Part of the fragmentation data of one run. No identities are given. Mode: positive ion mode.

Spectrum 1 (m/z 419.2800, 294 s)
strong (>30%): 401.438 345.337 374.421 271.334 387.357
medium (5-30%): 329.148 213.159 269.329 255.261 287.284 338.402 137.143 385.456 402.469

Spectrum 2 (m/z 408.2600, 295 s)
strong (>30%): 390.385 345.323 123.067
medium (5-30%): 327.344 97.119 389.453 99.103 363.417 311.299 391.382 278.309 348.390 157.143 169.147

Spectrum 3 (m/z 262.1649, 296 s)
strong (>30%): 227.199 244.204 245.222
medium (5-30%): 127.167 99.075 188.234 185.210 233.277 209.230 225.241 171.122 199.244 218.147
weak (<5%): 205.021

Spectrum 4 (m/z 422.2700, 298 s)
strong (>30%): 404.390 377.394 325.312 359.264
medium (5-30%): 125.162 127.141 376.433 113.052 348.393 341.286 123.099 153.166 97.075 405.437

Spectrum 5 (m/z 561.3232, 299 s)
strong (>30%): 487.474 369.379 311.306 427.427 253.260 429.412 441.462
medium (5-30%): 195.212 297.310 501.486 255.323 355.381 423.445 371.255

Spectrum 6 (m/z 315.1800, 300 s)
strong (>30%): 163.072 239.125
medium (5-30%): 177.088 207.098 209.114

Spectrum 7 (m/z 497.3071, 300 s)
strong (>30%): 195.098 239.125 163.072 165.088
medium (5-30%): 207.099 365.192 151.072 423.235 227.124 437.250 309.165 271.150 140.143 283.151

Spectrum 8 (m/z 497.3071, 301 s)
strong (>30%): 421.270 439.372 271.322 465.362 479.403 239.180 423.395 437.403
medium (5-30%): 195.168 365.397 123.156 157.008 403.416 433.412

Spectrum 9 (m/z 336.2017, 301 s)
strong (>30%): 318.313 319.304 273.268
medium (5-30%): 301.268 113.119 262.319 140.167 97.105 123.157 294.118 101.130 111.129
weak (<5%): 220.225 141.168

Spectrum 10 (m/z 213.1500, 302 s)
strong (>30%): 185.205 195.171 167.186
medium (5-30%): 153.101 155.157 177.224 138.164 157.202 181.183 139.112 196.230
weak (<5%): 123.140 169.153 111.109

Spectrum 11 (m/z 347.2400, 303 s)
strong (>30%): 329.349
medium (5-30%): 289.326 312.362 237.292 319.681 155.187 251.317 226.227 139.185 169.183 283.710 193.213 109.133 136.173

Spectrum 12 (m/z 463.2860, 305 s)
strong (>30%): 445.439 446.356 405.377 389.410 400.386 431.362
medium (5-30%): 387.374 369.407 403.477 257.287 256.135 399.389 401.367 418.509

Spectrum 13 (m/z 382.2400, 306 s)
strong (>30%): 364.329 365.387
medium (5-30%): 350.366 347.352 337.385 322.358 319.371 99.134 318.341 123.156 289.302 346.289 367.321 336.416

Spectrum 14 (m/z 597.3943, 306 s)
strong (>30%): 521.381 503.390
medium (5-30%): 273.168 539.386 215.079 181.105 239.185 255.187 485.516 579.542 123.070 469.527 291.261 467.368

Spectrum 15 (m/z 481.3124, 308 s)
strong (>30%): 405.324 423.403 387.276
medium (5-30%): 463.522 369.342 156.998 215.116 181.182 462.531
weak (<5%): 422.506 387.999 155.192 273.310 407.428

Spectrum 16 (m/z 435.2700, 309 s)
strong (>30%): 417.357 377.360 403.493
medium (5-30%): 293.316 390.394 418.438 265.227 323.215 375.318 399.482 361.416 343.299 227.142 371.300

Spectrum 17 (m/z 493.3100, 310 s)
strong (>30%): 435.430 475.482 419.354 417.509
medium (5-30%): 399.325 461.432 459.486 365.437 285.252 255.249 448.462 430.523 329.349 401.220

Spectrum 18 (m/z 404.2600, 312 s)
strong (>30%): 341.241 387.308 386.387 359.273
medium (5-30%): 323.263 330.326 307.287 169.101 283.219 223.237 123.124 369.329 255.191 183.079

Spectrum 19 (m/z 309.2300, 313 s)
strong (>30%): 117.156 175.156 251.252 193.216
medium (5-30%): 123.141 249.309 115.151 209.195 175.992
weak (<5%): 151.115 221.236 137.098 170.852 101.043

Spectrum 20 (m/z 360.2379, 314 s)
strong (>30%): 315.243 297.236 343.324 342.379
medium (5-30%): 325.359 239.219 279.326 125.147 270.307 247.273 187.231 257.284 113.121 127.157

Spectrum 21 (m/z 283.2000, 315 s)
strong (>30%): 265.218
medium (5-30%): 207.146 251.184 237.294 138.177 140.097 223.165 247.196
weak (<5%): 225.180 266.069 123.070 195.246

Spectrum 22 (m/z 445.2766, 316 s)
strong (>30%): 371.363 313.286 385.393 253.225 195.143
medium (5-30%): 255.213 429.217 181.156 427.376 327.337 237.300 311.289 183.222 239.299

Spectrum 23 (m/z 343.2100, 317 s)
strong (>30%): 325.348
medium (5-30%): 298.295 267.271 313.387 255.209 239.227 209.193 311.339 307.312 326.350 283.312 195.171 285.318 240.254

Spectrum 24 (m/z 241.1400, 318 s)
strong (>30%): 223.242
medium (5-30%): 111.121 195.237 140.177 224.141 99.131 181.136
weak (<5%): 113.107

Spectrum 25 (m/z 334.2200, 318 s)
strong (>30%): 334.217 316.183
medium (5-30%): 113.060 123.080 97.065 250.139 260.123 132.102 127.075 101.060 115.076 125.059
weak (<5%): 123.117 99.081

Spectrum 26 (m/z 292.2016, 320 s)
strong (>30%): 221.254 209.263
medium (5-30%): 275.257 123.976
weak (<5%): 256.320 180.198 164.116 209.936

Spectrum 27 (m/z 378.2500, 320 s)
strong (>30%): 97.065 99.080 123.081 125.096 113.059 115.076 360.217 99.044 123.116 101.059 221.102 137.096 91.964
medium (5-30%): 124.118

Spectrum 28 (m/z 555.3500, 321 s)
strong (>30%): 479.418 497.393 537.343 495.415 461.285
medium (5-30%): 215.077 423.433 443.414 481.473 478.583 123.096 181.130 523.392 157.079

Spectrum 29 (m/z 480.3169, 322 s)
strong (>30%): 399.309 462.468 417.249 365.396 463.470 404.490
medium (5-30%): 383.370 422.432 141.135 406.485 445.422 167.173 165.181 367.369

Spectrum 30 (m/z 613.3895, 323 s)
strong (>30%): 537.436 519.507 555.491
medium (5-30%): 595.563 215.106 357.215 356.204 358.200 289.201 181.194 483.483 485.469 539.476 553.565

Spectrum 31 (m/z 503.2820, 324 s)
strong (>30%): 503.280 253.141 311.183 195.099 429.245
medium (5-30%): 239.125 181.083 371.206 297.167 369.225 443.297 197.115 255.120 139.073

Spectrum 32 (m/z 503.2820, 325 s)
strong (>30%): 429.434 311.351 253.284 195.224 371.394 443.516 369.405
medium (5-30%): 239.293 181.138 485.506 297.342 325.403 255.289 365.415

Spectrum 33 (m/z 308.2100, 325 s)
strong (>30%): 290.287
medium (5-30%): 291.300 250.269 248.134 235.299 293.325 207.262 263.212 231.237
weak (<5%): 264.265 140.017 194.166 289.362 151.913

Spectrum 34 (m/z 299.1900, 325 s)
strong (>30%): 281.341 253.302
medium (5-30%): 254.268 169.183 267.331 263.322 138.081 171.204 280.688
weak (<5%): 199.247 241.233 140.111 170.125

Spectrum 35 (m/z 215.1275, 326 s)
strong (>30%): 123.148 187.095 169.198 179.099
medium (5-30%): 181.181 159.195 157.148 115.150 170.044 127.094 138.896 143.018 113.090 157.949

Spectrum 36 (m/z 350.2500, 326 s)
strong (>30%): 292.202
medium (5-30%): 140.143 266.150 332.199 304.203 102.091 305.203 97.065
weak (<5%): 113.060 101.059 123.080 267.136

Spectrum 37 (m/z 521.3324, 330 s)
strong (>30%): 485.576 489.508
medium (5-30%): 503.562 339.398 445.457 427.361 463.501 409.344 255.194 447.425 461.453 215.179 486.474 137.090

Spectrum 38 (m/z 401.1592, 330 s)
strong (>30%): 265.179 383.287
medium (5-30%): 265.913 119.106
weak (<5%): 371.364 384.146 355.348 327.326 313.297

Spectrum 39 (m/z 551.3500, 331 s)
strong (>30%): 493.427 533.492 477.443 475.310 519.435 495.434 423.479 343.387
medium (5-30%): 517.520 534.459 329.380 457.509 181.143 345.302

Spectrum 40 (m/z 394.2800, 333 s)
strong (>30%): 376.383
medium (5-30%): 377.391 331.189 297.206 292.319 99.066 358.439 346.345 123.065 125.101 348.396
weak (<5%): 278.253 171.135 362.351

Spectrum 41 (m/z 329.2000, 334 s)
strong (>30%): 297.287 311.381 123.085 269.312
medium (5-30%): 255.275 284.327 312.325 253.272 169.173 301.318 197.254 181.166 183.186 314.320

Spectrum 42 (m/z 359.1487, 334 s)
strong (>30%): 251.228 267.203 341.353 249.282
medium (5-30%): 127.095 91.117 145.071 97.094 251.976 231.221 219.207 268.030 105.103
weak (<5%): 201.132

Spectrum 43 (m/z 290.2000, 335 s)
strong (>30%): 272.324 273.273
medium (5-30%): 227.246 271.325 123.144 99.121 113.141 127.156 258.227 167.017 162.167 171.148 248.295 274.185

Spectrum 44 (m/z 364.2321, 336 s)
strong (>30%): 321.200
medium (5-30%): 320.197

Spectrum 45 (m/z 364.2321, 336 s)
strong (>30%): 321.309
medium (5-30%): 320.297 348.341 322.056 334.310
weak (<5%): 349.360

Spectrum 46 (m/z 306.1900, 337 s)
strong (>30%): 289.333 260.329
medium (5-30%): 250.309 223.268 241.920 177.091 230.267 262.270 187.113 123.165 225.280 166.857 98.112 184.099

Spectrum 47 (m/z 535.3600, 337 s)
strong (>30%): 309.203 255.120 195.099 269.135 329.158 211.133 123.042 253.141 343.179 311.183 313.162 181.083 255.156 123.080

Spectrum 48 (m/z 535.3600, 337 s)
strong (>30%): 459.331 461.399 517.555 211.153 329.338 251.232 269.215 503.441 255.237 441.387 403.318 423.352 229.208 123.106

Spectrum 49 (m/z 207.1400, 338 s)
strong (>30%): 189.153
medium (5-30%): 149.188 179.210 165.141 113.093 145.091 139.161 163.178 190.013 121.148 151.167
weak (<5%): 135.153 111.148 137.113

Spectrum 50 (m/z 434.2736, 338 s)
strong (>30%): 416.338 389.290 371.416 417.368 399.433
medium (5-30%): 353.282 335.390 402.480 337.398 123.119 404.423 157.164 155.155 221.251

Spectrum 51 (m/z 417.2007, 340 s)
strong (>30%): 399.430 372.385 353.435 371.412
medium (5-30%): 385.423 329.381 265.231 197.186 359.362 343.393 381.414 183.035 211.255 370.418

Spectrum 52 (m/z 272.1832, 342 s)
strong (>30%): 256.280 255.292
medium (5-30%): 215.255 241.171 213.255 227.273 257.211 216.264 203.221
weak (<5%): 138.133 134.969 228.828 172.184

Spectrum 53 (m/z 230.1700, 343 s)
strong (>30%): 202.086 107.049 195.137 213.091
medium (5-30%): 124.076 213.115 132.102 212.163 140.107 213.148 212.203 124.120 173.037 171.126

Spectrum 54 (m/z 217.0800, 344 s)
strong (>30%): 161.060 189.091 189.054
medium (5-30%): 161.096 133.065 175.112
weak (<5%): 189.130

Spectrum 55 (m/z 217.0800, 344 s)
strong (>30%): 189.171 200.248
medium (5-30%): 189.815 175.216

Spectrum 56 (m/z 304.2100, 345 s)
strong (>30%): 287.321
medium (5-30%): 269.313 259.214 241.270 247.277 272.342 169.205 248.264 204.236 276.309 216.264 141.158 268.307 187.183

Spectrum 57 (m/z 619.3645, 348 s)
strong (>30%): 619.365 369.225 427.266 311.182 253.141 545.328
medium (5-30%): 485.308 195.099 487.286 499.323 297.167 255.156 355.209 413.251

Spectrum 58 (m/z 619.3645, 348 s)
strong (>30%): 545.534 427.367 369.359 311.292 485.454 499.472 487.465 559.530
medium (5-30%): 253.234 413.353 481.454 255.209 355.305 297.223

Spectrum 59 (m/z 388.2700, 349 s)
strong (>30%): 325.263 371.374 370.354 343.328
medium (5-30%): 353.323 269.204 307.272 225.225 123.104 207.171 113.052 157.147 328.400 249.238

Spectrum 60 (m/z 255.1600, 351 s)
strong (>30%): 237.224 195.207
medium (5-30%): 137.072 154.148 123.113 209.235 219.229 197.183 181.138 179.196 143.151 155.141 238.260 223.233

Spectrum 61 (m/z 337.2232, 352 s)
strong (>30%): 293.205
medium (5-30%): 254.113 226.129 292.202
weak (<5%): 193.134

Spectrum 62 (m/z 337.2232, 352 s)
strong (>30%): 293.315 321.346
medium (5-30%): 292.311 293.985 320.363 254.234

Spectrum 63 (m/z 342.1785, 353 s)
strong (>30%): 297.215 324.347 325.353 279.258 310.309 307.232
medium (5-30%): 282.272 92.105 284.300 244.092 251.203 226.275 306.319 327.335

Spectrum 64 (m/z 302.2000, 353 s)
strong (>30%): 275.175
medium (5-30%): 246.123 99.044 97.065 157.086
weak (<5%): 113.060 127.075 115.075

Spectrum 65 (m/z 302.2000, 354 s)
strong (>30%): 285.255 275.301 246.234 284.221
medium (5-30%): 267.270 97.132 167.196 227.156
weak (<5%): 225.239 256.297 127.154 155.203 186.173

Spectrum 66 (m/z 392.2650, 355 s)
strong (>30%): 329.269 374.329 292.291 373.372 293.301
medium (5-30%): 347.367 375.305 295.329 113.084 123.108 289.343 307.321 290.347 364.424

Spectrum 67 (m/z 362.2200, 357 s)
strong (>30%): 344.289 345.247
medium (5-30%): 299.285 327.245 317.286 292.318 123.051 232.284 113.089 127.105 285.334 169.159 330.364 156.844

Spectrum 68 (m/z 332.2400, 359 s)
strong (>30%): 169.175 314.326 258.287
medium (5-30%): 151.106 269.169 315.209 113.123 287.265 123.122 297.290
weak (<5%): 211.171 109.132 216.229 170.961

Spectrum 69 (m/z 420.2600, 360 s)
strong (>30%): 375.421 402.430
medium (5-30%): 374.411 403.372 357.361 362.436 401.440 341.410 388.456 320.390
weak (<5%): 169.095 339.390 343.364 123.166

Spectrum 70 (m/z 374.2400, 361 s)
strong (>30%): 311.249 356.349 357.259 291.263 329.356
medium (5-30%): 355.385 339.300 293.280 300.368 318.334 297.252 290.321 169.036 123.074

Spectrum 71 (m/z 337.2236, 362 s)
strong (>30%): 292.277 320.296
medium (5-30%): 319.305
weak (<5%): 253.202 320.917

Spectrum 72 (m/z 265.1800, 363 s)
strong (>30%): 247.258 233.222
medium (5-30%): 195.185 219.233 207.227 205.172 137.163 223.272 149.079 123.139 129.022 191.172 119.087
weak (<5%): 201.190

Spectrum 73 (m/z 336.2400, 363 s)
strong (>30%): 252.134
medium (5-30%): 318.182 308.196
weak (<5%): 136.052 151.050

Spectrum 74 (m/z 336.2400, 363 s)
strong (>30%): 318.317 252.261
medium (5-30%): 308.380 319.254
weak (<5%): 253.009

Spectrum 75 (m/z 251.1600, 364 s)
strong (>30%): 233.213 123.113
medium (5-30%): 191.156 215.189 193.185 205.184 187.193 175.143 223.193 195.230 149.071 129.152 179.185
weak (<5%): 234.076

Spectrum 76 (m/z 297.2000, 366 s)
strong (>30%): 279.343 265.291 196.199
medium (5-30%): 280.248 223.225 140.149 227.269 241.267
weak (<5%): 222.242 185.158 213.264 141.102 180.208 183.151

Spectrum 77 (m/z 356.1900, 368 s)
strong (>30%): 338.308 339.309 311.260
medium (5-30%): 324.337 293.236 321.332 258.310 300.340 298.287 337.382 299.294 297.245 138.141 296.252

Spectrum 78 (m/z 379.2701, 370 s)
strong (>30%): 335.215
medium (5-30%): 310.206 334.213 278.180 309.202 266.180 362.235
weak (<5%): 265.176 277.177

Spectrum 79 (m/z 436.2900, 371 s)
strong (>30%): 391.403 418.385
medium (5-30%): 373.354 419.237 292.261 378.343 102.138 390.437
weak (<5%): 404.377 123.082 335.357 372.368 392.338 376.406

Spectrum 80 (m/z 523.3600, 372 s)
strong (>30%): 505.481 447.325 482.930 465.419 395.323 411.388 429.424
medium (5-30%): 350.896 491.516 123.070 306.832 463.494 460.408 181.149

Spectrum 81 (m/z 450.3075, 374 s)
strong (>30%): 392.419 432.446 387.392
medium (5-30%): 405.409 369.306 386.336 123.140 433.479 418.391 338.410 415.361 376.456 292.362 156.934

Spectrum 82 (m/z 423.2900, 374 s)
strong (>30%): 378.238
medium (5-30%): 360.228 292.202 353.230

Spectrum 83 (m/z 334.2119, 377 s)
strong (>30%): 316.339 250.292
medium (5-30%): 315.227 260.227 251.223 317.254 289.198 113.086
weak (<5%): 271.304 306.352 171.056

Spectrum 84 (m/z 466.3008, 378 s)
strong (>30%): 448.473 403.185 408.476 449.358
medium (5-30%): 369.437 123.128 353.429 385.465 421.491 157.028 393.449 447.526 379.468 434.491

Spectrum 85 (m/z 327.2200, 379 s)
strong (>30%): 271.314 309.381 295.271
medium (5-30%): 201.241 177.184 251.189 310.330 169.177 183.187 296.229 180.974 139.177 254.259 123.118

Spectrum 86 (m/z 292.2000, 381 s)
strong (>30%): 274.241 209.176
medium (5-30%): 275.188 260.278 273.325 234.257 215.203 250.294 218.249 249.248 150.188 182.127
weak (<5%): 173.161 216.231

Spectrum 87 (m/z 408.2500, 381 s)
strong (>30%): 292.260
medium (5-30%): 332.348 360.365 292.889 361.306 390.375
weak (<5%): 362.306 363.317 391.287

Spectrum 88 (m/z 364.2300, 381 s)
strong (>30%): 346.249
medium (5-30%): 140.143 224.187
weak (<5%): 292.202

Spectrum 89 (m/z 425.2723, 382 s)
strong (>30%): 408.391
medium (5-30%): 379.399 380.366 409.092 390.380 365.381
weak (<5%): 354.373 367.378

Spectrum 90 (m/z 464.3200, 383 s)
strong (>30%): 140.143 352.282
medium (5-30%): 317.198 113.060 292.203 325.271 391.269 97.065 99.080 123.080 99.044 402.238 95.085
weak (<5%): 115.075

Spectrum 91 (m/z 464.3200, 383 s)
strong (>30%): 352.406 419.324 446.432 401.317 406.391
medium (5-30%): 447.380 391.403 292.328 353.175 388.389 113.085 151.130 376.446 370.417

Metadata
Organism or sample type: Homo sapiens
Acquired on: LTQ Orbitrap Velos
Treatment: mock infection
Material: primary human airway epithelial cells
Time: 36 h
Method: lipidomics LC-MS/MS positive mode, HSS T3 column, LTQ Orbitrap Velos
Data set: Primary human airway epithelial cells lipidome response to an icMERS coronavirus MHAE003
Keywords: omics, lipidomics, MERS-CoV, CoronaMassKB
